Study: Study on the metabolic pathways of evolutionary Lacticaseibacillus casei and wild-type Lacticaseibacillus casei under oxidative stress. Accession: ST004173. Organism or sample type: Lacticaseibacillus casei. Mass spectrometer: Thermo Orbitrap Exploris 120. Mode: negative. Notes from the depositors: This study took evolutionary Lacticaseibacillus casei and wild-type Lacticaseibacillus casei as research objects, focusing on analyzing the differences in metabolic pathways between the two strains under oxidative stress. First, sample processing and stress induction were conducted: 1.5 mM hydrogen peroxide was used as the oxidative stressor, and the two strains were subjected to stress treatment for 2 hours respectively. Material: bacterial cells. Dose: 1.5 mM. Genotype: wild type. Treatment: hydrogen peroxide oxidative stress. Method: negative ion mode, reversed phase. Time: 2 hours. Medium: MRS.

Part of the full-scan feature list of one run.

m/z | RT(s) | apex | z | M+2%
104.0353 | 61 | 4.3e5 | - | -
522.0872 | 61 | 4.3e5 | - | -
489.1952 | 61 | 2.4e6 | 1 | -
470.1892 | 61 | 2.4e6 | 1 | -
538.0831 | 61 | 1.5e6 | 1 | -
307.0671 | 61 | 1.4e6 | - | -
222.0441 | 61 | 1.2e6 | - | -
281.0812 | 61 | 1.1e6 | - | -
524.2476 | 61 | 7.6e5 | - | -
157.0118 | 61 | 5.3e5 | - | -
572.1960 | 61 | 4.8e5 | - | -
351.0932 | 61 | 4.2e5 | - | -
258.1460 | 62 | 2.4e6 | 1 | -
289.9367 | 62 | 1.7e6 | - | -
277.0328 | 62 | 1.5e6 | - | -
260.1253 | 62 | 1.4e6 | - | -
143.0350 | 62 | 1.4e6 | - | -
180.0596 | 62 | 1.1e6 | - | -
661.2435 | 62 | 9.9e5 | 1 | -
226.0650 | 62 | 8.2e5 | - | -
469.1201 | 62 | 7.3e5 | - | -
460.2048 | 62 | 7.0e5 | - | -
290.9445 | 62 | 6.3e5 | - | -
188.9492 | 62 | 5.9e5 | - | -
159.0300 | 62 | 5.8e5 | - | -
181.0613 | 62 | 4.3e5 | - | -
873.3224 | 62 | 4.3e5 | - | -
170.0459 | 62 | 4.2e5 | - | -
217.0300 | 62 | 1.5e6 | - | -
286.1045 | 62 | 1.4e6 | 1 | -
385.1366 | 62 | 1.2e6 | - | -
105.0193 | 62 | 1.2e6 | - | -
287.1362 | 62 | 1.1e6 | - | -
403.1835 | 62 | 9.8e5 | - | -
201.0380 | 62 | 5.8e5 | - | -
303.0335 | 62 | 5.1e5 | - | -
360.1418 | 62 | 4.9e5 | - | -
208.9738 | 62 | 4.3e5 | - | -
339.0932 | 62 | 4.3e5 | - | -
360.0714 | 63 | 2.7e6 | 1 | -
146.9387 | 63 | 4.4e5 | - | -
302.1358 | 63 | 3.1e6 | 1 | -
113.0244 | 63 | 2.8e6 | 1 | -
203.1037 | 63 | 2.3e6 | - | -
256.0940 | 63 | 2.2e6 | - | -
205.0354 | 63 | 2.1e6 | - | -
400.1474 | 63 | 2.1e6 | 1 | -
515.2110 | 63 | 1.5e6 | 1 | -
187.0727 | 63 | 1.5e6 | - | -
248.0541 | 63 | 1.4e6 | - | -
517.1905 | 63 | 1.3e6 | - | -
371.1207 | 63 | 1.0e6 | - | -
469.2782 | 63 | 8.5e5 | - | -
552.2902 | 63 | 8.3e5 | 1 | -
217.0466 | 63 | 6.3e5 | - | -
316.1153 | 63 | 6.2e5 | - | -
445.2054 | 63 | 5.9e5 | - | -
451.0367 | 63 | 5.3e5 | - | -
238.0253 | 63 | 4.5e5 | - | -
670.2031 | 63 | 4.3e5 | - | -
264.0282 | 63 | 4.2e5 | - | -
231.1350 | 63 | 2.4e6 | - | -
230.1147 | 63 | 2.1e6 | - | -
217.0830 | 63 | 1.4e6 | - | -
191.0377 | 63 | 5.7e5 | - | -
401.1314 | 63 | 5.4e5 | - | -
242.1146 | 63 | 4.4e5 | - | -
399.0963 | 64 | 2.0e6 | 1 | -
332.1464 | 64 | 1.9e6 | 1 | -
361.1419 | 64 | 1.5e6 | - | -
461.0654 | 64 | 1.4e6 | - | -
479.6740 | 64 | 1.2e6 | 2 | -
596.1339 | 64 | 1.2e6 | 1 | -
373.1728 | 64 | 1.0e6 | - | -
681.1780 | 64 | 9.9e5 | 1 | -
196.0615 | 64 | 9.5e5 | - | -
604.2222 | 64 | 9.0e5 | - | -
556.7355 | 64 | 7.7e5 | 2 | -
628.0697 | 64 | 6.2e5 | - | -
317.1466 | 64 | 5.4e5 | - | -
379.1360 | 64 | 5.3e5 | - | -
422.1574 | 64 | 5.1e5 | - | -
360.1298 | 64 | 3.2e6 | - | -
185.0568 | 64 | 1.9e6 | - | -
425.0050 | 64 | 1.8e6 | 1 | -
146.0459 | 64 | 1.1e6 | - | -
457.6609 | 64 | 9.1e5 | - | -
325.9968 | 64 | 9.1e5 | - | -
427.1949 | 64 | 7.6e5 | - | -
163.0402 | 64 | 6.5e5 | - | -
121.0295 | 64 | 6.4e5 | - | -
370.1371 | 64 | 5.9e5 | - | -
278.0439 | 64 | 4.7e5 | - | -
373.2091 | 64 | 4.4e5 | - | -
392.1674 | 64 | 4.2e5 | - | -
304.1515 | 64 | 2.2e6 | - | -
704.2382 | 64 | 1.8e6 | - | -
359.1572 | 64 | 1.8e6 | - | -
250.0583 | 64 | 1.3e6 | - | -
291.0657 | 64 | 1.1e6 | 1 | -
